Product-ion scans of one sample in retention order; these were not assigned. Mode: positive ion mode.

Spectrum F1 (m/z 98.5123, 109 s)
{"mz_array": [87.0038,96.0088,98.5123],
 "intensity_array": [14,47,100]}

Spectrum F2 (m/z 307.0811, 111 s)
{"mz_array": [91.0567,105.9292,111.0153,121.0728,122.0614,129.0882,141.1037,186.1317,191.1008,192.1123,197.2084,209.1190,225.0217,227.1261,228.2189,238.9686,250.9588,252.0072,271.1111,287.1711,289.1587,298.0855],
 "intensity_array": [25,27,24,25,31,24,22,31,40,22,27,28,37,100,25,25,22,26,25,27,22,37]}

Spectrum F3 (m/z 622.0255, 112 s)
{"mz_array": [171.0455,196.0717,204.9748,215.1409,226.9737,245.9401,256.1295,269.9357,297.0223,331.9491,366.0979,434.2607,455.6955,477.9996,539.9926,558.0120,575.1431,618.7698,619.3204,619.6756,620.2543,622.0292],
 "intensity_array": [4,5,4,5,4,6,5,5,5,7,4,5,5,6,5,13,7,5,4,6,5,100]}

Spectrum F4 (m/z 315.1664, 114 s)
{"mz_array": [114.0668,119.0860,127.0507,130.0636,140.0513,140.1474,149.0583,157.0568,162.0627,173.0894,183.0801,191.0861,208.0966,235.1078,247.0547,250.1108,252.0757,253.1680,296.0321,298.1747,313.1272,315.1633],
 "intensity_array": [100,15,13,13,13,14,25,19,13,13,20,13,19,16,13,15,13,15,14,13,26,100]}

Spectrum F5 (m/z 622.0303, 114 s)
{"mz_array": [170.0600,191.0725,191.1010,204.0477,236.1000,238.0325,255.0224,269.9329,280.2072,312.6687,341.0847,413.9690,433.9786,466.1356,483.0110,540.0132,558.0132,579.2388,619.2593,619.3314,620.2209,622.0294],
 "intensity_array": [3,3,4,4,4,4,4,4,4,5,4,4,4,4,4,14,4,4,5,5,4,100]}

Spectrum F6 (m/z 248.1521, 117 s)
{"mz_array": [104.0632,112.1134,115.1165,127.1073,130.1260,155.1165,161.0163,163.0370,171.0577,179.0832,180.0416,184.1825,216.0706,221.0952,225.0900,226.0975,227.1498,229.2004,234.1438,240.1031,240.1395,248.1532],
 "intensity_array": [6,25,7,7,6,27,6,6,5,8,6,5,6,5,63,17,10,55,5,5,6,100]}

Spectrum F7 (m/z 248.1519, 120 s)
{"mz_array": [84.0797,91.0533,101.0707,112.1111,113.0729,119.0502,120.0613,129.1414,155.1169,163.0395,182.0710,197.0993,207.0843,210.0728,212.1740,225.0905,226.0928,227.1459,229.2027,230.2025,240.1416,248.1523],
 "intensity_array": [3,5,2,6,3,5,3,4,23,3,2,3,3,3,5,78,9,5,22,6,4,100]}

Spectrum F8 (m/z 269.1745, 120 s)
{"mz_array": [107.0479,116.0681,133.1006,135.1211,144.0468,151.1117,155.1173,161.1422,163.1111,165.0900,175.1222,176.1121,179.1133,181.1253,191.0723,192.0734,197.1346,203.1426,215.1423,221.1517,233.1540,269.1768],
 "intensity_array": [12,11,14,9,10,19,10,9,13,11,11,13,20,10,21,9,15,11,12,9,17,100]}

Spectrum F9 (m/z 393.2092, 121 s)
{"mz_array": [84.0807,111.0449,116.0791,147.1233,183.1114,195.1211,203.0792,214.0843,224.0206,225.1504,235.0279,245.0856,280.0197,299.1086,332.1529,333.0981,337.0008,349.1100,366.1930,376.8673,391.1134,393.2076],
 "intensity_array": [8,16,9,9,7,8,8,8,8,8,8,10,8,8,13,10,8,8,11,8,8,100]}

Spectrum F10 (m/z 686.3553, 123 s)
{"mz_array": [169.1330,213.1214,239.0432,244.1339,248.0208,248.0941,268.2843,329.1133,415.1760,458.1933,467.2871,477.1747,493.1362,495.2473,495.2963,496.2377,496.3008,525.1006,548.1390,564.1810,637.3112,666.2003],
 "intensity_array": [6,12,9,6,6,10,6,7,5,6,8,6,9,11,100,6,33,6,5,6,6,7]}

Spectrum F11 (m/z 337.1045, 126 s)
{"mz_array": [84.0792,113.0585,118.9218,143.1198,163.0615,174.1023,177.1054,180.0780,202.1185,212.1278,245.0680,252.1045,256.1626,299.1631,309.9077,313.0537,317.1375,320.1812,325.6701,326.1811,330.0665,337.1058],
 "intensity_array": [14,14,14,22,16,15,13,19,18,14,16,14,20,14,16,16,15,15,18,20,15,100]}

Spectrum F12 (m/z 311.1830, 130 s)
{"mz_array": [146.0583,160.0652,174.0627,176.1188,187.0757,190.0848,193.0792,199.0855,223.0749,240.1014,242.1628,249.1265,260.0847,277.1615,283.0937,287.1419,293.1834,300.1531,308.2320,309.1159,309.1480,311.1833],
 "intensity_array": [11,9,10,12,9,11,10,9,13,9,9,9,12,12,9,11,16,11,9,20,22,100]}

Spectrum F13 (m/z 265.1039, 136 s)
{"mz_array": [105.0690,111.0826,120.9883,121.0622,126.0173,129.0684,145.1026,149.0654,157.0675,167.0411,172.0319,179.0693,190.0035,195.0103,197.0157,220.9738,222.0741,232.0573,239.1793,263.1297,265.1044],
 "intensity_array": [5,4,3,4,4,3,5,6,2,3,3,3,3,4,5,4,3,3,2,4,100]}

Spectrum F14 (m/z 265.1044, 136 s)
{"mz_array": [83.0850,86.0983,115.0528,127.0844,130.0809,131.0457,136.0861,144.9561,175.0051,181.0520,184.9880,192.0308,205.0444,215.0554,218.0432,223.0236,234.0422,242.1472,246.0976,246.8014,257.0641,265.1041],
 "intensity_array": [7,12,10,5,7,5,7,5,5,7,4,5,10,5,7,8,5,5,6,5,6,100]}

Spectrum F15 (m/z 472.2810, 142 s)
{"mz_array": [132.1067,137.0593,147.0431,149.0574,156.0785,187.0451,191.0198,202.1002,206.1182,210.0953,235.1473,236.1266,261.1517,268.0956,270.0728,313.1713,354.1212,367.1270,397.2025,414.1793,470.2907,472.2776],
 "intensity_array": [13,13,27,16,16,13,12,12,44,15,18,21,12,16,12,13,12,15,16,14,12,100]}

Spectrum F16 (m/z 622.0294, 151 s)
{"mz_array": [136.0749,137.0659,190.0822,191.0761,254.9282,263.1415,297.1237,299.1256,331.0859,352.9420,375.2188,438.1167,449.5447,477.1896,477.9627,487.1663,506.7634,574.7050,618.5043,618.8168,619.2862,622.0308],
 "intensity_array": [4,4,5,4,4,6,5,4,4,5,5,5,4,4,6,4,4,4,6,11,6,100]}

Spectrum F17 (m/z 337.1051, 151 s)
{"mz_array": [109.1003,120.0823,124.0762,132.1053,133.0976,151.0112,157.0523,177.0452,177.0999,178.1073,202.1262,205.0926,227.0919,231.1463,248.1024,271.2019,282.1387,307.1407,317.1454,317.2193,335.1958,337.1060],
 "intensity_array": [14,23,19,11,11,15,12,14,26,14,16,13,16,12,13,11,14,17,12,14,30,100]}

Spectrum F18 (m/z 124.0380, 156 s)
{"mz_array": [84.9601,113.9574,118.0342,124.0384],
 "intensity_array": [42,14,15,100]}

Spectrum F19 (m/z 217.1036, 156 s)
{"mz_array": [85.0667,87.9510,113.0609,119.0023,134.1021,135.0824,151.9386,157.0650,157.0992,161.1395,171.0818,175.0294,181.0636,189.0536,211.9374,217.1049],
 "intensity_array": [7,5,6,8,12,8,11,9,8,12,9,10,8,4,8,100]}

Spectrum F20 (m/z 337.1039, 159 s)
{"mz_array": [115.0454,130.0504,137.0444,146.0545,161.0902,199.0736,219.1037,223.0684,227.1459,252.1145,255.0630,256.0687,285.0975,289.0764,292.1218,301.9958,312.6610,329.6927,330.7031,334.1844,335.0270,337.1081],
 "intensity_array": [15,12,12,12,12,12,13,16,14,12,100,26,12,13,14,14,14,13,16,18,51,72]}

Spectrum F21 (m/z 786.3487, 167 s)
{"mz_array": [130.0717,136.0724,146.0611,147.0710,188.0690,205.0936,245.1289,273.1211,283.0919,299.1250,304.1370,306.1473,311.1027,379.1359,505.2101,582.2565,583.2407,606.2518,678.6321,702.1971,784.3168,786.3522],
 "intensity_array": [14,30,33,11,18,9,21,14,9,9,9,19,9,9,14,32,9,18,9,10,11,100]}

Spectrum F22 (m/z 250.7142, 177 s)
{"mz_array": [81.0704,94.0725,100.9913,130.1424,133.0960,147.1106,150.1289,153.1307,154.9966,161.1326,182.1662,188.1151,200.0393,203.1674,205.1638,212.1598,217.0318,222.0941,222.1878,233.1955,242.2143,248.2049],
 "intensity_array": [64,59,53,53,54,86,49,54,80,53,61,51,80,71,51,71,51,73,88,100,61,73]}

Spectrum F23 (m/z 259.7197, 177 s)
{"mz_array": [102.0042,105.0682,135.1180,159.1208,163.0266,165.0652,167.0097,173.0579,174.9906,196.1700,210.1025,212.0922,213.1283,233.1295,233.1948,241.1808,242.2130,244.7889,249.1680,250.7155,251.2145,258.1116],
 "intensity_array": [16,18,9,17,8,12,12,10,9,12,8,14,13,16,19,10,100,8,9,11,10,11]}

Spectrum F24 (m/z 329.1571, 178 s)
{"mz_array": [135.0844,138.0755,170.1071,178.0680,194.0315,208.0543,255.0616,267.1039,268.0733,268.2266,270.0452,271.1049,289.7071,291.1233,295.0989,303.8776,304.2031,311.1034,311.2016,327.1336,327.2610,329.1567],
 "intensity_array": [8,8,7,9,8,9,8,10,7,7,7,9,8,10,16,12,7,11,9,7,8,100]}

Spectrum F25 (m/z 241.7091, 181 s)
{"mz_array": [75.0921,79.0533,95.0839,99.0419,119.0826,131.0869,133.1001,145.1000,147.1102,161.1357,171.1114,175.1482,180.9939,187.1162,198.1455,199.1683,203.0215,209.0889,214.1803,226.2008,233.1930,235.0416],
 "intensity_array": [36,35,36,38,33,43,32,42,33,40,33,57,38,40,39,100,40,40,80,48,95,40]}

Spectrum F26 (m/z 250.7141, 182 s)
{"mz_array": [107.0848,112.0789,130.0800,140.1055,147.1180,156.0800,160.1220,161.1331,165.1245,175.1487,176.1474,177.1309,194.1549,208.1734,209.0812,214.1055,222.1214,233.1934,234.1832,236.2018,242.2126,250.7144],
 "intensity_array": [9,7,8,7,7,7,7,12,10,8,7,10,7,7,7,7,7,33,12,18,66,100]}

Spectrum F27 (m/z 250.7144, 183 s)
{"mz_array": [81.0725,105.0584,112.0759,119.0490,121.1043,159.1191,162.0619,170.1346,173.1346,174.1555,178.0878,192.9068,201.1683,203.0786,210.0877,213.1652,227.1995,233.1962,241.0824,242.2090,249.2038,250.7160],
 "intensity_array": [26,16,12,13,12,10,16,12,13,10,10,12,11,11,10,17,10,24,13,84,20,100]}

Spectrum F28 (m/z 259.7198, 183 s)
{"mz_array": [95.0831,105.0711,106.0944,109.1067,110.0748,133.0934,152.1308,159.1144,189.1721,198.9838,213.1053,215.1898,221.1546,223.0554,223.0854,224.0476,231.1396,233.0507,233.1940,242.2119,250.7149,251.2204],
 "intensity_array": [24,54,31,33,28,30,34,41,26,33,27,28,23,25,27,23,22,29,38,95,100,42]}

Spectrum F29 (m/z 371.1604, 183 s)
{"mz_array": [84.0449,121.0648,123.1234,124.9911,185.0742,188.0455,197.1385,208.0966,226.1053,263.0811,275.0995,291.1128,311.2390,330.0655,334.1619,352.1812,353.2321,355.1757,360.6565,361.1268,369.2280,371.1627],
 "intensity_array": [9,11,11,10,8,9,10,11,19,11,10,9,9,9,11,9,11,10,11,10,17,100]}

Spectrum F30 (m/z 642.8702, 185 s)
{"mz_array": [86.0964,167.0764,181.0995,187.1404,195.0796,199.1101,212.1056,226.1177,268.1355,269.0957,295.1556,306.1471,323.0499,337.1316,420.1452,569.1453,570.2396,599.4067,624.2584,628.2418,629.2195,642.8758],
 "intensity_array": [22,18,11,11,19,11,14,13,11,10,19,13,11,11,11,11,13,16,19,12,13,100]}

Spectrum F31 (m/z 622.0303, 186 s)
{"mz_array": [133.1020,145.1016,197.0919,274.9331,289.9367,290.9273,320.1348,418.1252,441.3351,445.2013,455.9801,466.2351,475.9719,477.2136,540.0039,604.2827,616.6858,618.9862,619.2827,619.3866,620.2519,622.0302],
 "intensity_array": [5,5,5,5,5,7,7,5,5,9,6,6,9,5,13,5,7,8,5,6,6,100]}

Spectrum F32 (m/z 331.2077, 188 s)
{"mz_array": [130.0657,133.0643,156.0649,159.1151,165.1324,195.0401,195.0990,202.1052,205.1536,231.1395,254.0603,255.0717,271.0770,284.1171,294.2240,297.1798,309.1717,316.2103,329.0134,329.1931,329.2261,331.2060],
 "intensity_array": [6,12,6,14,6,6,7,7,7,7,8,11,6,8,6,9,7,7,7,12,12,100]}

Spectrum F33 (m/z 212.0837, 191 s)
{"mz_array": [84.9590,93.0628,121.1026,139.9779,143.9940,149.0596,151.0307,155.0011,155.0526,164.0311,170.0161,178.9920,179.0222,188.1612,189.0787,190.0014,198.0806,202.0543,203.0702,205.0202,210.0170,212.0827],
 "intensity_array": [9,9,7,8,16,8,9,12,10,11,8,9,7,8,9,12,9,18,8,11,8,100]}

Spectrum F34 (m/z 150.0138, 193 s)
{"mz_array": [120.0541,122.0204,128.0253,131.0909,131.9983,150.0135],
 "intensity_array": [13,9,16,11,7,100]}

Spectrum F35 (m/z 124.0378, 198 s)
{"mz_array": [80.0510,84.9595,124.0408],
 "intensity_array": [34,34,100]}

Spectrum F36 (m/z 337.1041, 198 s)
{"mz_array": [86.0982,101.0648,116.0684,121.1041,147.0003,147.1152,172.0781,189.1195,193.0220,198.1255,225.0463,258.0977,286.0726,292.1959,304.0604,307.2793,308.1708,316.1736,316.3867,335.0974,335.1973,337.1058],
 "intensity_array": [13,10,10,18,9,14,9,9,12,9,13,9,11,9,11,10,9,9,10,9,23,100]}

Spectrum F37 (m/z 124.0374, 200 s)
{"mz_array": [79.0198,96.0444,114.9659,124.0391],
 "intensity_array": [7,14,14,100]}

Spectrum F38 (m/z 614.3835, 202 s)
{"mz_array": [137.0614,211.1528,410.3043,411.3065,427.3271,428.3161,429.3201,445.3435,446.3262,463.3545,468.3251,499.3921,516.3045,516.4151,517.4114,518.3940,534.4279,535.4290,536.4319,612.3326,612.3951,614.3821],
 "intensity_array": [2,4,7,3,3,8,3,4,8,5,3,6,3,31,12,3,80,19,3,3,3,100]}

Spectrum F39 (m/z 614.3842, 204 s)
{"mz_array": [249.1636,378.1856,410.3005,428.3179,446.3299,454.6937,463.1920,463.3642,481.3891,489.1484,498.4114,499.3825,500.3845,516.4153,517.4160,518.4057,534.4249,534.6072,535.4365,536.4282,568.1516,614.3792],
 "intensity_array": [6,5,11,18,12,5,5,9,6,6,8,7,7,45,20,6,100,5,37,6,5,88]}

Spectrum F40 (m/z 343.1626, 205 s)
{"mz_array": [129.1378,138.0362,147.0760,160.1351,161.0764,165.1331,171.1003,184.0870,205.9552,220.9999,229.0474,265.1010,278.0508,281.1527,293.1359,309.6834,314.0865,325.2025,327.2303,330.1690,333.1522,343.1662],
 "intensity_array": [7,7,9,8,8,8,8,11,10,10,8,8,10,9,8,12,8,11,14,11,8,100]}

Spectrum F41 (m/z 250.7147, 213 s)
{"mz_array": [79.0512,80.8805,106.0946,130.0858,146.1614,147.1022,148.1084,158.1351,161.0457,166.1239,168.1445,178.1412,182.1142,189.0682,200.1674,201.1585,203.1465,220.1362,233.1965,242.2112,249.1536,250.7159],
 "intensity_array": [17,16,13,15,10,11,12,13,20,13,27,24,12,12,17,13,11,13,100,17,11,26]}

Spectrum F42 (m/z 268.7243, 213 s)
{"mz_array": [95.0861,107.0821,131.0868,145.1049,158.0526,166.1225,172.1277,177.2036,187.1308,187.1516,199.1416,213.1684,214.1296,214.1687,227.1777,233.1977,234.1948,239.1831,239.2076,240.0894,242.2117,251.2186],
 "intensity_array": [5,5,6,5,5,5,5,6,6,5,5,6,5,5,5,32,10,5,5,5,100,12]}

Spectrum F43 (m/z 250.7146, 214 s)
{"mz_array": [84.0840,111.0707,113.0811,121.1000,134.0338,142.0754,157.1013,157.1384,159.1216,165.0735,174.1239,191.0311,192.1429,192.9515,194.1563,199.1449,232.1754,233.1994,239.0882,242.2045,242.7223,249.0819],
 "intensity_array": [42,36,39,36,41,39,62,52,100,38,39,56,45,38,53,36,41,44,56,78,62,50]}

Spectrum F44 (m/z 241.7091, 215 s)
{"mz_array": [81.0704,94.0716,112.0773,118.9221,119.0632,119.1004,126.0208,147.1190,161.1369,166.1453,168.0931,171.0341,181.1643,183.1176,186.1335,198.0870,198.9879,201.1597,214.1679,233.0716,239.2109,240.1860],
 "intensity_array": [30,32,42,43,34,38,100,31,36,43,31,36,34,35,32,30,45,50,34,41,38,39]}

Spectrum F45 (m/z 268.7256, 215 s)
{"mz_array": [107.0870,133.1173,134.1145,144.0928,147.1151,149.1349,152.1253,159.1468,177.0598,178.1373,185.1472,187.1578,189.0145,196.1687,199.1448,200.1568,214.1737,220.1839,233.1958,240.1268,242.2100,250.7147],
 "intensity_array": [14,15,11,10,16,14,12,17,12,12,15,10,11,13,15,12,15,20,41,13,100,21]}

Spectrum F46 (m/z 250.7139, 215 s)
{"mz_array": [95.0826,106.0941,109.1050,117.0691,126.0241,134.0374,145.0655,145.0927,149.0596,170.1418,175.1513,176.1675,190.9711,197.1351,209.1360,214.1649,219.1826,223.0732,227.0469,238.1129,239.1832,242.2087],
 "intensity_array": [40,62,55,49,47,64,49,49,55,64,51,79,43,45,72,51,87,53,64,94,53,100]}

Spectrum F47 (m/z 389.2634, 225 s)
{"mz_array": [121.1045,145.1001,146.1116,149.0612,173.1395,184.1423,190.1144,225.1726,321.1301,323.2339,329.2372,334.1621,353.2461,355.2400,365.2137,370.2421,371.2500,371.2816,372.2546,375.1593,387.1654,387.2344],
 "intensity_array": [28,26,31,27,28,28,35,32,29,26,47,32,100,26,32,26,72,39,30,28,32,88]}

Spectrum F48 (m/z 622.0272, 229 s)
{"mz_array": [154.1965,161.0974,247.9317,271.0935,331.9555,333.2675,372.1821,385.7147,413.9793,439.1265,449.1492,455.9830,461.3712,477.9939,493.0139,564.2838,580.6918,589.3110,618.4592,619.3439,620.3255,622.0286],
 "intensity_array": [4,5,6,5,8,5,5,5,7,4,5,5,4,9,5,4,5,5,7,6,6,100]}

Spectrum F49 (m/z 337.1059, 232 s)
{"mz_array": [84.0843,95.0897,126.1051,135.1204,158.9322,216.9960,221.1241,225.1111,241.9987,257.1665,271.0397,277.1230,279.1066,280.1249,283.0799,291.2025,292.1718,305.1444,319.1895,324.1594,335.2341,337.1014],
 "intensity_array": [15,11,12,12,17,14,12,13,11,16,12,17,12,11,11,11,15,11,11,12,19,100]}

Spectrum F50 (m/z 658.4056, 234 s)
{"mz_array": [81.9309,200.1013,227.1446,324.9967,340.6960,347.0809,417.3351,425.7256,430.3591,484.2349,494.2376,496.1923,500.2148,544.5509,560.4373,560.5584,561.4471,569.2106,578.4548,579.4401,616.2799,655.0749],
 "intensity_array": [12,11,11,11,12,12,11,11,12,14,11,11,11,14,83,11,35,14,100,31,15,11]}

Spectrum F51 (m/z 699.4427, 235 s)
{"mz_array": [161.0601,175.0772,217.0717,225.1287,520.2430,542.2914,561.3703,579.3755,582.2562,598.3951,609.4079,615.3969,616.4033,620.1691,627.4066,645.4128,646.4150,663.4067,681.4371,697.2512,697.8791,699.4410],
 "intensity_array": [4,4,4,9,4,4,5,7,4,3,4,11,7,4,4,9,4,4,13,4,4,100]}

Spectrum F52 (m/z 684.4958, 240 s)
{"mz_array": [206.1179,207.1224,223.1051,223.1407,277.1846,327.1192,385.0989,400.2022,410.6980,436.1958,448.3441,462.3823,480.3934,487.6614,646.2969,648.4770,655.1857,666.5073,667.4985,682.2917,682.3984,684.4938],
 "intensity_array": [27,4,2,1,3,2,1,2,2,2,3,1,2,2,2,2,2,3,2,3,2,100]}

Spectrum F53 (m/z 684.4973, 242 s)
{"mz_array": [139.0419,206.1158,207.1214,306.1250,327.1205,363.0232,374.1138,417.1899,448.3443,504.2108,520.4139,542.1472,545.3002,549.7173,555.0974,622.2964,630.0982,652.7850,666.4668,666.4997,667.4974,684.4941],
 "intensity_array": [3,57,5,3,3,3,3,3,9,3,4,3,3,3,3,4,3,3,3,3,3,100]}

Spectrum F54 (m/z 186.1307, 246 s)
{"mz_array": [75.0255,83.0858,88.9526,93.0385,95.0176,99.0639,103.0579,107.0487,117.9782,145.1045,146.1058,152.9841,163.0015,163.1139,163.9327,165.1231,177.0707,181.1087,181.1305,181.9502,186.1289],
 "intensity_array": [10,6,5,5,5,6,6,4,4,4,5,3,5,100,6,5,4,5,22,5,17]}

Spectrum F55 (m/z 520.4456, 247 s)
{"mz_array": [115.0873,145.0963,148.0006,159.0850,162.0593,221.1528,267.1689,339.2769,395.4860,414.3402,431.3705,454.9316,469.3380,485.3518,485.3861,487.3537,488.3549,498.4850,503.4187,507.4980,518.1909,520.4474],
 "intensity_array": [9,6,7,6,6,6,6,6,6,16,8,6,8,6,6,8,6,6,7,10,7,100]}

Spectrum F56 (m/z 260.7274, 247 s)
{"mz_array": [117.9986,119.0846,121.1039,128.9892,129.8386,138.1072,147.1138,179.1460,189.0551,197.1349,206.1758,208.0188,213.1719,220.0786,230.1034,232.9180,234.2031,243.2180,250.0988,251.0361,251.7181,252.2219],
 "intensity_array": [12,19,12,13,12,16,15,10,10,11,14,12,13,15,12,13,17,100,19,10,14,13]}

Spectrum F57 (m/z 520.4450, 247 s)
{"mz_array": [115.0864,124.9333,159.1157,229.1583,337.2556,395.4805,396.3239,414.3380,415.3409,431.3687,443.3691,451.3353,469.3439,470.3524,485.1235,486.3671,487.3593,503.4184,505.3643,506.3610,517.3815,520.4432],
 "intensity_array": [16,6,9,8,11,7,16,12,8,8,7,7,15,13,7,8,12,12,10,10,13,100]}

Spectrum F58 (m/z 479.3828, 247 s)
{"mz_array": [84.0827,109.0681,109.1040,143.1110,159.1184,184.0724,269.1581,293.2191,328.2362,342.0521,402.0095,408.3284,425.1691,425.3588,427.2866,429.9385,431.5279,459.3947,460.3264,461.3818,477.2660,479.3828],
 "intensity_array": [14,11,13,13,19,17,15,12,11,12,13,13,15,22,13,11,14,12,14,16,13,100]}

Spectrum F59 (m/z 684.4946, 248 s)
{"mz_array": [123.0817,185.1268,206.1169,207.1189,223.1468,277.1943,307.1895,413.0442,430.3334,448.3431,449.3560,463.3648,467.2133,529.4445,644.2577,648.4561,650.4703,666.4793,667.4177,667.4878,682.4788,684.4956],
 "intensity_array": [2,2,28,4,3,3,2,2,2,7,2,2,2,2,2,2,3,2,3,4,19,100]}

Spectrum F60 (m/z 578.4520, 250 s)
{"mz_array": [86.0897,122.0269,178.0650,206.2232,334.1665,354.8382,389.1706,406.6936,436.2876,522.7611,524.4200,532.2064,542.4312,547.2220,556.3604,559.3204,560.4467,561.4512,576.3374,576.4064,576.4405,578.4534],
 "intensity_array": [5,5,5,4,7,5,5,5,5,5,6,5,7,5,5,7,12,8,7,8,7,100]}

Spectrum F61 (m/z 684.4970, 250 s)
{"mz_array": [149.0639,206.1172,207.1188,236.1518,277.1947,294.2157,462.3567,621.3046,631.4504,661.2872,664.3140,664.4613,665.2725,666.4914,667.4616,668.4331,668.4802,681.3509,682.3444,682.4045,682.4775,684.4946],
 "intensity_array": [1,39,4,1,1,1,3,1,1,1,2,1,1,2,2,1,1,2,3,1,29,100]}

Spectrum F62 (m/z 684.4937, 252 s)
{"mz_array": [149.0630,178.0717,206.1169,207.1206,218.1583,277.1893,291.0450,298.1750,463.3583,491.2830,513.2741,606.4942,641.2593,649.4763,664.4550,667.4600,668.4921,681.4318,682.2833,682.4283,682.4788,684.4908],
 "intensity_array": [2,3,48,5,2,7,2,2,3,2,3,3,2,6,3,5,3,3,3,3,41,100]}

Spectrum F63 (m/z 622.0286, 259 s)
{"mz_array": [194.9257,224.0962,246.9246,269.9384,287.9433,292.9270,309.9525,331.9400,351.9603,355.2361,373.2878,498.3593,537.6567,540.0075,553.9240,561.3217,580.3796,590.2789,618.3964,618.7899,619.2238,622.0312],
 "intensity_array": [4,5,5,6,4,4,9,6,8,7,5,6,4,14,5,4,6,5,6,5,7,100]}

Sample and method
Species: Mus musculus
MS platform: maXis
Study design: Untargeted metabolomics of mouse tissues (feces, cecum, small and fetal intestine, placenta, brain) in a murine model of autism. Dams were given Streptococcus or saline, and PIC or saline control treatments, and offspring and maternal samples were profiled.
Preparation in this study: Tissue and fecal extracts in solvent, with extraction solvent blanks, pooled QC and dilution series; LC-MS on a maXis QTOF.
Run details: material: feces
Study: CalTech murine model autism study
Tags: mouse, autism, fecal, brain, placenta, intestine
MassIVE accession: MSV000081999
